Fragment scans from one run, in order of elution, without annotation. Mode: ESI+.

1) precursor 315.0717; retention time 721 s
168.005 (4),
300.062 (100),
301.064 (14)

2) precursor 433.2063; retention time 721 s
169.063 (9),
211.111 (6),
225.126 (60),
226.130 (14),
267.174 (16),
268.178 (8),
277.160 (11),
285.154 (8),
295.166 (27),
296.171 (12),
313.179 (13),
327.190 (6),
373.203 (100),
374.204 (17)

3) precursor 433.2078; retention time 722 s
169.067 (4),
211.114 (11),
225.130 (50),
226.136 (12),
267.169 (13),
277.164 (8),
285.149 (5),
295.169 (26),
296.169 (7),
313.179 (11),
355.191 (10),
373.203 (100),
374.204 (25),
375.211 (6)

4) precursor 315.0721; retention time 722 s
300.063 (100),
301.066 (17)

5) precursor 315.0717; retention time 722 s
168.007 (5),
300.063 (100),
301.067 (16)

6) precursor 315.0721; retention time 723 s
168.006 (4),
300.063 (100),
301.067 (14)

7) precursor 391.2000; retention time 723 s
95.085 (7),
109.101 (18),
191.072 (27),
197.096 (8),
203.071 (14),
205.086 (16),
225.126 (18),
243.138 (11),
257.119 (13),
295.172 (22),
313.180 (100),
314.185 (19),
331.190 (13),
373.203 (21)

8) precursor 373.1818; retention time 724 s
159.080 (9),
171.081 (6),
173.098 (5),
183.083 (9),
187.077 (21),
197.098 (11),
211.115 (14),
225.130 (36),
226.133 (7),
239.109 (9),
253.156 (6),
295.170 (12),
313.180 (100),
314.185 (19)

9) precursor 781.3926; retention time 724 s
109.101 (6),
191.071 (6),
203.069 (7),
205.085 (5),
295.170 (6),
313.180 (31),
314.182 (6),
331.188 (10),
373.201 (100),
374.206 (20),
391.213 (52),
392.213 (13)

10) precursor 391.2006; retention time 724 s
95.086 (11),
109.101 (19),
159.081 (19),
191.071 (31),
203.070 (17),
205.088 (18),
225.127 (19),
243.132 (10),
257.116 (13),
295.169 (24),
313.179 (100),
314.183 (22),
331.189 (13),
373.201 (28)

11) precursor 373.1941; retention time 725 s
69.068 (5),
159.080 (10),
183.077 (5),
187.075 (20),
197.095 (9),
211.114 (9),
213.124 (5),
225.128 (23),
239.107 (6),
253.155 (5),
295.168 (9),
313.178 (100),
314.183 (24),
331.190 (8)

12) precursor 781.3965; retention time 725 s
109.101 (9),
191.069 (7),
203.071 (8),
295.168 (7),
313.179 (30),
314.182 (6),
331.189 (9),
373.201 (100),
374.204 (22),
391.212 (46),
392.216 (9)

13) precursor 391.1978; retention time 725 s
95.086 (11),
109.101 (21),
159.080 (14),
191.072 (31),
203.072 (20),
205.087 (16),
225.125 (20),
243.103 (11),
257.117 (15),
295.169 (24),
313.180 (100),
314.184 (18),
331.189 (12),
373.200 (27)

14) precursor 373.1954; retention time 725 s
69.069 (5),
159.079 (14),
183.084 (7),
187.077 (17),
197.091 (12),
211.111 (7),
225.128 (21),
226.126 (9),
239.107 (8),
253.156 (6),
295.171 (11),
313.178 (100),
314.185 (22),
331.197 (7)

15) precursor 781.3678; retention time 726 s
109.101 (9),
191.072 (7),
203.070 (7),
205.085 (4),
295.170 (8),
313.180 (27),
314.182 (6),
331.192 (9),
373.201 (100),
374.205 (22),
391.212 (50),
392.214 (10)

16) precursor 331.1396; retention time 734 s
109.102 (24),
171.079 (48),
185.095 (57),
199.112 (27),
213.127 (53),
215.071 (31),
227.141 (30),
229.088 (38),
239.104 (30),
243.103 (25),
253.124 (47),
257.118 (100),
271.135 (45),
275.128 (30)

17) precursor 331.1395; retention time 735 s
109.102 (34),
157.065 (34),
171.082 (57),
185.095 (91),
199.109 (34),
213.127 (34),
215.070 (63),
227.145 (44),
229.088 (53),
253.121 (100),
257.117 (100),
271.134 (65),
275.127 (40),
313.174 (34)

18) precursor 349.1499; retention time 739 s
157.063 (18),
171.080 (27),
185.099 (25),
191.070 (34),
199.110 (17),
203.072 (25),
215.071 (26),
227.142 (100),
228.144 (17),
229.084 (13),
243.134 (14),
253.120 (21),
271.133 (86),
272.137 (24)

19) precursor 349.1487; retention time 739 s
159.077 (14),
171.080 (30),
185.097 (24),
189.055 (14),
191.072 (28),
199.112 (20),
203.067 (20),
215.070 (21),
227.145 (100),
228.148 (24),
229.083 (17),
253.122 (19),
271.132 (61),
272.141 (15)

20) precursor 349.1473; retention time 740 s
85.063 (12),
171.082 (24),
185.094 (29),
191.068 (29),
199.113 (14),
203.070 (21),
215.074 (20),
227.143 (100),
228.143 (21),
229.084 (19),
253.124 (14),
271.133 (52),
272.136 (16),
289.140 (12)

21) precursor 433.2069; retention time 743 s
197.095 (10),
225.128 (34),
226.132 (9),
239.176 (13),
255.140 (9),
267.172 (21),
285.150 (9),
295.168 (8),
295.205 (8),
313.195 (9),
355.205 (9),
373.202 (100),
373.375 (9),
374.197 (20)

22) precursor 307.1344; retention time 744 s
117.033 (8),
145.029 (49),
146.033 (7),
149.060 (5),
177.054 (100),
178.060 (11)

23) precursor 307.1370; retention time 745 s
117.032 (5),
145.028 (39),
177.056 (100),
178.058 (15)

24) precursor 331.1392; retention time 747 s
109.101 (28),
157.065 (20),
171.082 (38),
185.097 (97),
199.113 (27),
201.054 (23),
211.073 (19),
215.071 (32),
225.126 (25),
227.142 (50),
229.087 (54),
253.123 (100),
254.124 (27),
271.136 (70)

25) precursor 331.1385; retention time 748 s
109.101 (23),
157.063 (24),
171.080 (37),
185.097 (76),
199.112 (39),
201.054 (21),
211.078 (22),
215.072 (29),
227.145 (56),
229.086 (51),
253.124 (100),
254.125 (26),
271.133 (85),
272.135 (18)

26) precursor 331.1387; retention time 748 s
109.101 (26),
171.081 (29),
185.097 (75),
198.107 (19),
199.113 (21),
201.052 (30),
211.076 (14),
215.070 (27),
225.129 (19),
227.140 (43),
229.086 (41),
243.137 (16),
253.122 (100),
271.132 (51)

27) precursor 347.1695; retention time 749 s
157.110 (6),
201.055 (37),
202.063 (6),
219.069 (11),
227.093 (8),
227.139 (10),
229.081 (8),
245.168 (8),
255.103 (10),
271.129 (7),
309.142 (6),
329.170 (100),
330.176 (24),
331.178 (9)

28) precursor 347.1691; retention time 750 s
109.106 (7),
131.082 (7),
173.062 (7),
175.076 (6),
201.054 (37),
203.074 (8),
219.068 (10),
243.101 (7),
273.107 (8),
293.147 (6),
311.174 (9),
329.175 (100),
330.185 (19),
345.094 (7)

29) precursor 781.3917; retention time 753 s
109.100 (12),
123.118 (20),
189.054 (33),
201.054 (9),
203.071 (9),
207.068 (10),
215.074 (15),
285.150 (16),
313.183 (100),
314.182 (24),
331.189 (66),
332.209 (9),
373.208 (29),
391.215 (14)

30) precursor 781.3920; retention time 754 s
123.118 (12),
145.065 (4),
189.055 (29),
201.056 (5),
203.068 (9),
207.068 (5),
215.069 (8),
257.116 (8),
285.147 (10),
313.179 (100),
314.185 (21),
331.190 (59),
332.195 (13),
373.202 (5)

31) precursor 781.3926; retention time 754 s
123.118 (13),
189.055 (26),
201.054 (4),
203.070 (9),
207.066 (5),
215.070 (9),
217.085 (5),
257.118 (7),
285.149 (8),
313.180 (100),
314.183 (20),
331.189 (53),
332.193 (13)

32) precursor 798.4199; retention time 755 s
123.118 (8),
189.056 (19),
203.066 (7),
207.064 (12),
257.108 (6),
285.174 (5),
313.180 (77),
314.186 (14),
331.190 (100),
332.193 (24),
373.194 (7),
391.214 (8),
408.238 (61),
409.234 (15)

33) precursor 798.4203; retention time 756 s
109.097 (5),
123.117 (5),
189.054 (34),
190.058 (8),
203.074 (7),
207.066 (10),
215.070 (12),
257.109 (6),
313.179 (81),
314.186 (18),
331.190 (100),
332.191 (17),
408.240 (55),
409.238 (16)

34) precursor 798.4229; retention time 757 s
123.118 (7),
189.056 (30),
207.062 (18),
215.076 (5),
243.101 (5),
257.121 (9),
285.145 (5),
313.184 (67),
314.184 (14),
331.190 (100),
332.199 (18),
391.204 (11),
408.238 (53),
409.250 (9)

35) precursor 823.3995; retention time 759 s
245.077 (27),
295.163 (12),
295.196 (13),
299.129 (14),
313.182 (24),
317.134 (40),
355.191 (100),
356.188 (20),
359.147 (36),
413.193 (15),
415.213 (32),
416.219 (14),
431.207 (32),
432.217 (13)

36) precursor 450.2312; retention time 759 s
123.115 (34),
203.072 (35),
213.124 (16),
243.102 (15),
245.081 (18),
257.119 (100),
258.121 (16),
295.170 (50),
299.123 (18),
300.145 (11),
313.180 (36),
314.181 (14),
317.139 (43),
355.190 (24)

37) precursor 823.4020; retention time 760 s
257.131 (9),
285.146 (9),
295.162 (9),
299.126 (23),
313.182 (21),
317.137 (52),
355.190 (100),
356.195 (26),
359.150 (31),
373.203 (11),
415.210 (24),
416.217 (13),
432.221 (8),
709.348 (10)

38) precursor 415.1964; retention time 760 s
123.116 (10),
213.129 (21),
215.071 (8),
239.108 (12),
243.098 (6),
257.117 (100),
258.121 (20),
269.186 (7),
295.171 (10),
299.127 (12),
313.183 (10),
317.143 (26),
318.140 (7),
355.201 (8)

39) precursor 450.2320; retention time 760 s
123.118 (22),
203.068 (27),
213.129 (16),
243.094 (20),
245.078 (29),
245.110 (20),
257.116 (100),
258.122 (18),
285.151 (15),
295.164 (44),
299.127 (30),
313.179 (25),
317.144 (48),
355.188 (25)

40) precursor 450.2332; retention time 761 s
123.114 (19),
203.074 (33),
213.130 (25),
239.107 (17),
243.098 (24),
245.077 (34),
257.119 (100),
258.117 (21),
269.194 (22),
295.168 (51),
299.126 (31),
313.179 (41),
317.137 (81),
355.191 (23)

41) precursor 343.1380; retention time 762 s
69.070 (31),
95.086 (100),
171.078 (24),
195.084 (32),
213.092 (58),
215.072 (54),
227.073 (42),
241.085 (49),
243.068 (31),
251.143 (67),
252.149 (23),
279.137 (55),
297.148 (59),
325.146 (65)

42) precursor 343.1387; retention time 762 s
69.070 (45),
95.086 (92),
185.094 (40),
199.071 (62),
201.055 (43),
209.096 (39),
213.089 (93),
215.071 (100),
227.070 (46),
241.084 (46),
251.142 (100),
279.138 (60),
297.145 (65),
325.140 (96)

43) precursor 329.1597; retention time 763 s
69.069 (34),
109.101 (50),
123.117 (78),
145.066 (100),
159.082 (56),
171.082 (41),
189.055 (65),
191.069 (35),
201.057 (55),
203.070 (56),
215.071 (71),
229.087 (29),
243.102 (34),
257.116 (47)

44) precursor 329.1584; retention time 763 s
81.069 (24),
109.100 (49),
123.118 (42),
145.066 (100),
159.080 (42),
171.083 (30),
177.055 (27),
189.055 (48),
191.072 (24),
201.053 (62),
203.070 (54),
215.073 (49),
229.083 (27),
257.116 (44)

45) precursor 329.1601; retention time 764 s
109.101 (52),
123.117 (57),
145.065 (100),
159.083 (36),
189.056 (52),
201.055 (59),
203.074 (41),
215.072 (51),
227.109 (28),
239.101 (30),
243.100 (33),
257.115 (46),
293.157 (26),
313.180 (31)

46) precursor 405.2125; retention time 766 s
159.080 (17),
183.078 (37),
185.095 (18),
197.097 (24),
211.109 (35),
225.128 (100),
239.107 (30),
253.123 (18),
253.153 (20),
267.176 (52),
295.170 (99),
296.170 (18),
313.177 (56),
331.187 (20)

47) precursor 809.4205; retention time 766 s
295.164 (10),
311.246 (5),
313.186 (17),
314.175 (8),
331.200 (8),
371.184 (7),
387.217 (100),
387.445 (5),
388.219 (29),
389.240 (10),
405.231 (81),
406.234 (18),
407.223 (6),
435.887 (5)

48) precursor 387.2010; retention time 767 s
159.080 (11),
171.082 (12),
183.079 (39),
195.077 (13),
197.096 (17),
211.113 (28),
225.126 (100),
239.109 (22),
241.125 (16),
253.128 (23),
267.177 (50),
295.169 (32),
296.171 (12),
313.180 (34)

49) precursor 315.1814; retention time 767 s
69.069 (14),
95.084 (20),
109.102 (21),
147.043 (24),
159.086 (22),
161.097 (31),
175.112 (17),
187.074 (27),
189.091 (100),
190.100 (15),
201.090 (23),
213.130 (19),
229.120 (14),
281.194 (15)

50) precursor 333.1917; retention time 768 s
109.101 (35),
145.067 (32),
161.094 (35),
175.110 (27),
187.075 (23),
189.051 (19),
189.092 (64),
191.072 (20),
203.070 (27),
205.085 (76),
231.106 (25),
297.185 (24),
315.196 (100),
316.198 (19)

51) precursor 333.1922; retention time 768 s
109.101 (39),
159.081 (22),
161.097 (34),
171.081 (19),
175.111 (28),
187.075 (24),
189.091 (88),
191.072 (25),
205.087 (81),
231.098 (30),
241.120 (25),
297.179 (34),
315.194 (100),
316.197 (33)

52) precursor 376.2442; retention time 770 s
208.152 (6),
209.129 (30),
210.137 (6),
218.129 (10),
275.174 (19),
276.174 (6),
282.200 (5),
292.200 (57),
293.189 (59),
294.191 (13),
302.184 (100),
303.190 (21),
358.252 (23),
359.236 (7)

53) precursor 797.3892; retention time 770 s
95.084 (14),
273.112 (13),
295.173 (21),
311.160 (26),
315.122 (26),
329.171 (26),
333.131 (26),
373.204 (31),
389.199 (61),
390.201 (15),
391.207 (25),
407.210 (50),
779.392 (100),
780.402 (55)

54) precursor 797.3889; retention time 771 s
273.115 (15),
311.162 (16),
315.126 (24),
355.184 (16),
371.186 (23),
373.196 (26),
389.201 (58),
390.193 (17),
391.211 (22),
407.207 (27),
408.216 (22),
779.405 (100),
780.402 (56),
781.405 (12)

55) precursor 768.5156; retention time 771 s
376.260 (100),
377.262 (21),
393.285 (65),
394.289 (24),
395.280 (6)

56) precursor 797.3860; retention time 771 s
273.112 (16),
295.173 (12),
311.164 (16),
313.178 (14),
315.118 (23),
329.175 (20),
373.200 (22),
389.195 (48),
390.201 (16),
391.217 (12),
407.209 (40),
408.205 (11),
779.400 (100),
780.411 (45)

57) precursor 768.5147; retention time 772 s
376.261 (100),
377.265 (32),
393.284 (63),
394.287 (16)

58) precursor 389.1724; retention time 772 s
159.082 (13),
211.108 (15),
211.136 (13),
225.093 (15),
225.124 (17),
243.104 (21),
255.104 (100),
256.117 (12),
267.173 (33),
273.114 (13),
293.160 (20),
311.170 (13),
315.124 (58),
376.263 (12)

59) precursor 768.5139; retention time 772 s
376.259 (100),
377.262 (24),
393.285 (61),
394.283 (16)

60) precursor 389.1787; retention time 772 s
225.095 (12),
237.094 (11),
243.101 (26),
253.130 (18),
255.104 (100),
255.175 (11),
256.109 (17),
265.158 (14),
267.175 (19),
311.168 (27),
313.195 (12),
315.127 (49),
316.122 (19),
376.263 (11)

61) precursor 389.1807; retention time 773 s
95.088 (9),
159.077 (10),
215.107 (10),
225.092 (15),
243.101 (16),
255.102 (100),
256.102 (28),
265.158 (11),
267.181 (11),
273.126 (11),
293.152 (10),
311.166 (19),
315.123 (58),
333.130 (10)

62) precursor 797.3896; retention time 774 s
311.166 (20),
313.178 (13),
315.131 (11),
329.171 (14),
373.208 (17),
374.193 (9),
389.192 (45),
391.209 (11),
407.208 (35),
408.212 (11),
761.380 (9),
779.399 (100),
780.407 (56),
781.400 (11)

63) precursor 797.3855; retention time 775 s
295.169 (14),
311.164 (24),
313.181 (20),
315.119 (17),
329.174 (13),
355.192 (16),
371.184 (19),
373.211 (20),
389.197 (64),
407.205 (41),
408.214 (12),
761.388 (14),
779.399 (100),
780.402 (61)

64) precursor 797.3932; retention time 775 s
273.113 (14),
295.162 (15),
311.160 (26),
313.180 (20),
315.123 (21),
329.175 (25),
371.195 (16),
373.200 (36),
389.195 (68),
391.213 (15),
407.214 (55),
761.379 (22),
779.400 (100),
780.407 (75)

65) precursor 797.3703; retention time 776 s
311.164 (20),
313.183 (14),
315.114 (17),
315.154 (11),
329.173 (16),
355.193 (15),
371.187 (16),
373.198 (16),
389.196 (55),
390.198 (12),
407.207 (28),
779.401 (100),
780.401 (46),
781.389 (11)

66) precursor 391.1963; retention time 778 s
109.102 (4),
213.128 (5),
255.097 (4),
269.121 (4),
269.189 (7),
311.174 (4),
313.182 (19),
331.190 (7),
376.258 (100),
377.260 (11)

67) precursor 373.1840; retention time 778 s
197.146 (45),
199.110 (100),
211.106 (33),
213.130 (66),
225.123 (42),
227.139 (51),
255.130 (37),
257.111 (46),
269.193 (56),
270.194 (46),
292.201 (53),
302.185 (50),
313.179 (73),
331.183 (51)

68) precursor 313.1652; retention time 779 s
69.069 (59),
131.085 (21),
159.079 (30),
175.075 (46),
185.099 (23),
187.077 (18),
195.118 (17),
203.071 (28),
215.070 (75),
229.083 (100),
230.085 (17),
239.106 (24),
253.160 (16),
295.166 (16)

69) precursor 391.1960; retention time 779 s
109.101 (9),
157.066 (4),
213.127 (11),
269.189 (9),
313.176 (19),
314.180 (5),
331.188 (6),
376.260 (100),
377.265 (9)

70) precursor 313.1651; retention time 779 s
69.069 (75),
131.084 (23),
143.086 (26),
159.080 (49),
173.062 (25),
175.077 (39),
185.096 (25),
195.115 (27),
203.072 (46),
215.072 (87),
216.073 (22),
229.085 (100),
253.160 (19),
295.168 (19)

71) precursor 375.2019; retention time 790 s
157.066 (30),
159.080 (45),
185.111 (27),
187.077 (42),
213.091 (30),
213.127 (52),
215.104 (31),
227.102 (73),
229.126 (42),
241.123 (37),
279.185 (32),
297.184 (100),
298.183 (33),
302.203 (29)

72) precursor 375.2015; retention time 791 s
69.069 (37),
95.050 (52),
145.064 (29),
159.083 (66),
171.080 (47),
187.073 (50),
199.111 (31),
213.123 (36),
227.103 (61),
241.123 (42),
279.176 (28),
297.185 (100),
298.189 (31),
315.197 (40)

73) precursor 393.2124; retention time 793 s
95.047 (47),
119.083 (25),
133.102 (41),
175.148 (34),
191.143 (67),
201.129 (59),
203.067 (18),
219.138 (70),
227.124 (23),
269.197 (24),
297.172 (68),
315.194 (26),
376.258 (100),
377.260 (28)

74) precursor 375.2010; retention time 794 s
67.055 (33),
69.069 (20),
83.049 (49),
95.050 (100),
159.081 (30),
171.078 (22),
191.142 (21),
201.127 (44),
215.107 (22),
227.108 (32),
228.113 (22),
241.121 (19),
297.186 (79),
315.196 (46)

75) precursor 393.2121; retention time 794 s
95.050 (75),
119.086 (40),
133.101 (34),
175.147 (49),
191.145 (74),
192.150 (25),
201.129 (68),
219.139 (98),
227.143 (30),
255.160 (24),
271.133 (25),
297.173 (57),
376.260 (100),
377.257 (35)

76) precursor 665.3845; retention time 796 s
125.133 (7),
145.063 (6),
177.053 (14),
189.055 (61),
191.071 (35),
203.070 (57),
205.084 (14),
231.100 (12),
245.116 (13),
259.136 (21),
297.186 (7),
315.196 (100),
316.201 (24),
333.203 (32)

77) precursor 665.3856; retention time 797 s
177.055 (11),
189.056 (54),
190.056 (7),
191.071 (32),
203.071 (56),
204.073 (7),
205.084 (10),
231.100 (11),
245.118 (14),
259.133 (24),
297.187 (7),
315.195 (100),
316.200 (20),
333.205 (29)

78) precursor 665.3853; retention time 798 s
177.055 (10),
189.055 (52),
191.070 (30),
203.071 (52),
204.073 (6),
205.086 (9),
231.102 (9),
245.116 (13),
259.132 (22),
297.185 (6),
315.195 (100),
316.198 (21),
333.206 (27),
334.210 (6)

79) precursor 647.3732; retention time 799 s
147.092 (7),
189.060 (8),
191.068 (100),
192.074 (8),
203.067 (11),
205.088 (27),
245.112 (8),
259.128 (12),
297.179 (18),
315.196 (33),
316.202 (16),
593.347 (8),
611.385 (8),
630.372 (9)

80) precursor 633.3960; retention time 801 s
159.080 (24),
213.127 (13),
227.143 (22),
283.206 (100),
284.211 (24),
455.254 (9),
473.272 (14),
491.283 (10),
541.335 (8),
559.341 (21),
597.398 (19),
615.411 (100),
616.416 (30),
617.402 (14)

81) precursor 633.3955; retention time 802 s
159.081 (21),
173.092 (13),
177.171 (9),
227.142 (23),
283.206 (91),
284.207 (25),
473.266 (17),
559.345 (17),
560.339 (11),
597.391 (22),
598.388 (13),
615.405 (100),
616.405 (47),
617.409 (9)

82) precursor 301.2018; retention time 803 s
159.080 (41),
161.096 (21),
171.082 (22),
173.097 (53),
175.114 (53),
185.096 (62),
199.112 (34),
201.125 (17),
213.127 (69),
215.140 (66),
227.144 (100),
228.150 (17),
241.155 (27),
283.202 (81)

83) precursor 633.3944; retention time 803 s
159.081 (27),
173.092 (7),
177.164 (8),
215.146 (10),
227.142 (27),
283.206 (100),
284.209 (21),
473.268 (10),
559.337 (12),
560.354 (8),
597.396 (22),
615.408 (99),
616.404 (34),
617.398 (14)

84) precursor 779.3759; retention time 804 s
225.130 (30),
229.106 (35),
243.104 (34),
273.115 (36),
295.178 (40),
311.156 (51),
312.156 (34),
315.118 (46),
371.188 (32),
373.206 (100),
374.213 (51),
391.222 (57),
446.760 (31),
730.367 (40)

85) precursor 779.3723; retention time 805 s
225.129 (49),
243.108 (43),
295.219 (55),
311.156 (100),
313.182 (90),
315.133 (50),
329.234 (43),
331.186 (65),
333.154 (43),
366.391 (46),
371.177 (45),
373.184 (45),
373.219 (42),
549.396 (37)

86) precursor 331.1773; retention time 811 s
109.101 (100),
145.065 (41),
159.081 (42),
185.097 (23),
203.073 (29),
205.086 (38),
217.087 (22),
229.087 (46),
243.103 (29),
261.110 (29),
296.063 (22),
313.179 (65),
314.188 (22),
329.101 (40)

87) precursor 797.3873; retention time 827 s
255.095 (9),
273.112 (11),
311.165 (19),
313.176 (11),
315.121 (24),
329.177 (19),
371.181 (10),
373.204 (17),
389.197 (100),
390.201 (20),
391.208 (10),
407.208 (70),
408.209 (30),
431.215 (9)

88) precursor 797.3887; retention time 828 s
273.112 (6),
311.162 (10),
315.122 (23),
329.175 (13),
333.135 (7),
347.182 (6),
371.183 (10),
373.205 (12),
389.194 (100),
390.196 (19),
391.208 (11),
407.206 (76),
408.208 (19),
449.226 (5)

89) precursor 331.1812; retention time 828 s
67.054 (12),
109.101 (100),
110.106 (13),
159.082 (20),
187.075 (8),
203.069 (15),
205.087 (17),
217.094 (9),
225.091 (8),
228.076 (7),
229.088 (15),
230.093 (8),
243.103 (15),
313.183 (24)

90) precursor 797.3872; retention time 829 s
273.115 (8),
311.160 (9),
313.181 (6),
315.123 (17),
329.179 (6),
333.139 (9),
347.181 (7),
371.183 (9),
373.199 (10),
389.197 (100),
390.199 (22),
391.211 (9),
407.207 (78),
408.211 (18)

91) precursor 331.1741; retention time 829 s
67.054 (16),
109.101 (100),
145.066 (8),
159.083 (14),
191.071 (17),
203.067 (16),
205.083 (20),
211.109 (9),
217.087 (10),
229.084 (16),
230.089 (9),
231.097 (8),
247.095 (9),
313.179 (17)

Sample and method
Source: Eremophila scoparia
MS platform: micrOTOF-Q II
Material: leaf extract
Phylogenetic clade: h14
Setting: eremean
Project: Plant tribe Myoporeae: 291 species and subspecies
